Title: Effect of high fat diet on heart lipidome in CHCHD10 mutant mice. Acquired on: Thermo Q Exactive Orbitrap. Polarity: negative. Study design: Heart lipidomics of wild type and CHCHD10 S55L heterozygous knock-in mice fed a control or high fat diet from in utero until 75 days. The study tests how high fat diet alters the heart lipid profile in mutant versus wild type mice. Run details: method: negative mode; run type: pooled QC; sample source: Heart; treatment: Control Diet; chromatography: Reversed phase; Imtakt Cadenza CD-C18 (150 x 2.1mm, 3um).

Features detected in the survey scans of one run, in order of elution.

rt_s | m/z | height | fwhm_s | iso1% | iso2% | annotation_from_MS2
1184 | 849.5963 | 2.6e6 | 15 | 48 | 16 |
1185 | 900.5948 | 4.6e6 | 15 | 51 | 21 |
1185 | 772.5850 | 3.1e6 | 12 | 62 | 15 | C43H84NO8P [M-H]-
1187 | 803.6284 | 6.6e7 | 11 | 48 | 13 | SM 38:1;O2, C43H87N2O6P [M+HCOO]-
1187 | 1591.2354 | 3.5e6 | 9 | 93 | 53 |
1187 | 883.6251 | 3.0e6 | 12 | - | - |
1187 | 584.5264 | 1.6e6 | 8 | 28 | - |
1187 | 908.6365 | 1.3e6 | 32 | 57 | - | PC 42:5, C50H90NO8P [M+HCOO]-
1188 | 842.5896 | 1.8e6 | 17 | 48 | - | PS 40:2, C46H86NO10P [M-H]-
1188 | 743.6043 | 1.3e6 | 9 | 38 | - |
1190 | 855.6589 | 2.0e7 | 12 | 52 | 16 | SM 42:3;O2, C47H91N2O6P [M+HCOO]-
1190 | 702.5441 | 4.7e6 | 12 | 43 | 11 | C39H78NO7P [M-H]-
1190 | 1582.1765 | 2.4e6 | 8 | 79 | 40 |
1191 | 794.5703 | 5.6e7 | 11 | 51 | 14 | PE 40:4, C45H82NO8P [M-H]-
1191 | 818.5705 | 1.1e7 | 9 | 53 | 18 | PE 42:6, C47H82NO8P [M-H]-
1191 | 756.5547 | 9.6e6 | 11 | 43 | 15 | PE 37:2, C42H80NO8P [M-H]-
1191 | 1211.7498 | 3.2e6 | 24 | - | - |
1193 | 778.5751 | 6.8e6 | 12 | 52 | 12 | C45H82NO7P [M-H]-
1193 | 753.5628 | 2.3e6 | 14 | - | - |
1193 | 788.5604 | 1.7e6 | 9 | 50 | - |
1193 | 816.5762 | 1.2e6 | 18 | 40 | - | PS 38:1, C44H84NO10P [M-H]-
1194 | 726.5442 | 2.8e7 | 11 | 45 | 13 | C41H78NO7P [M-H]-
1194 | 829.6441 | 2.8e7 | 11 | 49 | 16 | SM 40:2;O2, C45H89N2O6P [M+HCOO]-
1194 | 768.5545 | 2.0e7 | 11 | 51 | - | PE 38:3, C43H80NO8P [M-H]-
1194 | 764.5587 | 1.2e6 | 14 | 43 | 19 | C44H80NO7P [M-H]-
1196 | 596.5257 | 1.3e6 | 11 | 48 | - | C36H70NO5-
1197 | 581.5260 | 9.4e7 | 9 | 39 | 8 |
1197 | 858.6224 | 4.3e7 | 15 | 54 | 15 | PC 38:2, C46H88NO8P [M+HCOO]-
1197 | 598.5160 | 1.7e7 | 12 | 38 | 7 |
1197 | 571.4973 | 6.0e6 | 11 | 35 | 30 |
1197 | 649.5135 | 3.2e6 | 12 | 38 | 10 | C36H70N2NaO6-
1197 | 695.5034 | 1.2e6 | 12 | 54 | - |
1197 | 1279.8245 | 1.1e6 | 11 | 76 | 36 |
1199 | 1263.8302 | 2.8e6 | 11 | 69 | 32 |
1199 | 926.6101 | 1.5e6 | 11 | 53 | 22 | C48H90NNaO12P-
1200 | 802.5757 | 2.3e6 | 11 | 56 | - |
1204 | 806.5668 | 3.8e6 | 9 | 49 | 14 |
1205 | 776.5596 | 2.9e7 | 9 | 51 | - | C45H80NO7P [M-H]-
1205 | 729.5637 | 1.2e6 | 9 | 24 | - |
1205 | 622.5416 | 1.1e6 | 9 | 41 | 11 | C38H72NO5-
1207 | 718.5392 | 9.3e6 | 9 | 46 | 12 | PE 34:0, C39H78NO8P [M-H]-
1207 | 782.5702 | 1.2e6 | 11 | 49 | 12 |
1207 | 1522.1199 | 1.1e6 | 8 | 78 | 42 |
1208 | 1161.7348 | 1.1e6 | 25 | 76 | 37 |
1210 | 744.5550 | 1.8e8 | 11 | 46 | 12 |
1210 | 1187.7502 | 1.5e7 | 22 | 67 | 27 |
1210 | 1490.1157 | 4.8e6 | 9 | 86 | 46 |
1210 | 812.5423 | 4.4e6 | 13 | 50 | 14 |
1210 | 931.6391 | 1.2e6 | 13 | 57 | 19 |
1213 | 752.5591 | 7.4e6 | 12 | 48 | - | C43H80NO7P [M-H]-
1213 | 875.6850 | 1.4e6 | 11 | 48 | 16 |
1216 | 805.6437 | 1.6e6 | 11 | 50 | 18 | SM 38:0;O2, C43H89N2O6P [M+HCOO]-
1218 | 846.6228 | 1.2e7 | 11 | 52 | 16 | PC 37:1, C45H88NO8P [M+HCOO]-
1218 | 884.6386 | 4.4e6 | 11 | 60 | 19 | PC 40:3, C48H90NO8P [M+HCOO]-
1219 | 800.6258 | 3.1e6 | 9 | 50 | 13 | C45H86NO10-
1219 | 790.5982 | 1.2e6 | 9 | 42 | - |
1221 | 817.6446 | 2.0e7 | 11 | 51 | 13 | SM 39:1;O2, C44H89N2O6P [M+HCOO]-
1222 | 770.5705 | 1.9e7 | 12 | 48 | 13 |
1222 | 1213.7660 | 2.5e6 | 15 | 76 | 32 |
1222 | 828.5918 | 2.1e6 | 9 | 52 | - |
1222 | 754.5752 | 2.0e6 | 11 | 49 | 15 |
1225 | 802.5756 | 2.0e7 | 9 | 52 | - | C47H82NO7P [M-H]-
1227 | 778.5756 | 3.0e7 | 9 | 49 | - | C45H82NO7P [M-H]-
1227 | 843.6596 | 1.4e7 | 11 | 53 | 14 | SM 41:2;O2, C46H91N2O6P [M+HCOO]-
1227 | 792.6124 | 3.0e6 | 11 | 46 | 11 |
1229 | 846.5630 | 1.3e6 | 11 | 48 | - | C46H82NNaO9P-
1233 | 610.5414 | 2.6e7 | 11 | 41 | 9 | C37H72NO5-
1233 | 627.5316 | 1.5e7 | 11 | 41 | 9 |
1233 | 600.5129 | 6.4e6 | 9 | 40 | 32 |
1235 | 820.5863 | 3.7e6 | 9 | 58 | - | PE 42:5, C47H84NO8P [M-H]-
1238 | 780.5901 | 7.2e6 | 11 | 49 | 13 |
1239 | 636.5571 | 2.9e7 | 11 | 44 | 10 | C39H74NO5-
1239 | 653.5473 | 1.3e7 | 11 | 42 | 9 |
1239 | 626.5285 | 5.1e6 | 9 | - | - |
1239 | 796.5859 | 4.1e6 | 11 | 50 | 12 | PE 40:3, C45H84NO8P [M-H]-
1239 | 804.5914 | 3.7e6 | 15 | 53 | - | C47H84NO7P [M-H]-
1241 | 758.5704 | 3.7e6 | 11 | 49 | 12 | PE 37:1, C42H82NO8P [M-H]-
1242 | 990.7098 | 1.5e6 | 9 | 56 | 21 |
1244 | 702.5443 | 4.3e6 | 11 | 46 | 28 | C39H78NO7P [M-H]-
1244 | 847.6467 | 1.9e6 | 11 | - | - |
1244 | 688.5885 | 1.5e6 | 11 | 36 | 9 |
1245 | 857.6752 | 8.6e7 | 11 | 54 | 16 | SM 42:2;O2, C47H93N2O6P [M+HCOO]-
1245 | 778.5756 | 1.4e7 | 11 | 48 | - | C45H81NO7P-
1245 | 728.5600 | 1.3e7 | 12 | 48 | - | C41H80NO7P [M-H]-
1245 | 834.6230 | 7.9e6 | 11 | 53 | 14 |
1245 | 925.6629 | 3.3e6 | 12 | 57 | 17 | C49H95N2NaO10P-
1245 | 874.6648 | 2.5e6 | 12 | 54 | 18 |
1245 | 797.6480 | 1.5e6 | 11 | 43 | 15 |
1247 | 860.6386 | 1.7e7 | 14 | 52 | 16 | PC 38:1, C46H90NO8P [M+HCOO]-
1248 | 1189.7662 | 5.5e6 | 22 | 71 | 28 |
1251 | 831.6601 | 9.6e7 | 11 | 52 | 15 |
1251 | 848.6497 | 3.0e6 | 16 | 52 | - |
1251 | 821.6315 | 2.2e6 | 12 | 46 | 34 |
1251 | 771.6325 | 1.6e6 | 12 | 47 | 18 |
1253 | 899.6471 | 3.7e6 | 13 | 52 | 18 |
1253 | 844.6074 | 1.3e6 | 16 | 53 | 39 | PS 40:1, C46H88NO10P [M-H]-
1254 | 730.5731 | 2.5e6 | 17 | 43 | 11 | C41H82NO7P [M-H]-
1257 | 754.5757 | 4.0e6 | 9 | 44 | - | C43H82NO7P [M-H]-
1259 | 886.6542 | 1.5e6 | 13 | 51 | 19 | PC 40:2, C48H92NO8P [M+HCOO]-
1264 | 641.5475 | 2.6e6 | 9 | 43 | 9 |
